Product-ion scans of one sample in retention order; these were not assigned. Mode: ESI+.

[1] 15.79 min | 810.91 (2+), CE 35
665.82   153
679.77   412
680.39   498
722.34   158
736.27   999
736.94   817
787.81   147
788.46   175
1164.55   241
1165.57   145

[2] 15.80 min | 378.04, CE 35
308.01   14
309.84   999

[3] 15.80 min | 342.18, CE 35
117.25   270
162.32   150
163.09   724
180.18   47
274.00   196
297.04   33
322.72   46
323.59   98
324.56   999
333.20   35

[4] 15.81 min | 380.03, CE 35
183.07   36
309.92   15
311.87   999

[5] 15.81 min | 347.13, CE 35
167.06   26
185.23   201
203.16   134
285.21   262
301.14   999
329.13   72

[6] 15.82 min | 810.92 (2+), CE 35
665.92   239
680.01   870
722.56   238
736.25   999
736.94   719
788.04   328
793.50   116
1164.53   289
1165.58   110
1221.53   130

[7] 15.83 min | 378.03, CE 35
309.89   999

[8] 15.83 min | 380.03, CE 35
183.11   19
310.04   60
311.16   251
311.95   999

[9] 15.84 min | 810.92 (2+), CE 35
666.10   254
680.00   898
722.53   225
736.27   999
736.96   742
787.84   139
788.50   163
1065.53   150
1164.46   308
1165.52   176

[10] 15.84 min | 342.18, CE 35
117.29   243
162.41   272
163.02   999
180.21   210
274.06   712
288.91   109
323.54   194
324.34   920
324.95   750
333.36   218

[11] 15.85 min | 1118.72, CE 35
653.41   153
745.03   209
771.30   145
956.28   456
986.27   370
1011.90   999
1039.86   210
1055.06   366
1079.98   457
1096.77   392

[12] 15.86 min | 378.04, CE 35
309.87   999

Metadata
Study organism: Arabidopsis thaliana
Instrument: LTQ-FT (Thermo Fisher Scientific)
Run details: organism: Arabidopsis thaliana; tissue: leaf; genotype: wild-type; isolate: KDRI2022_SE20_AT0001
Study: Arabidopsis thaliana leaf metabolite analysis for a software test
Repository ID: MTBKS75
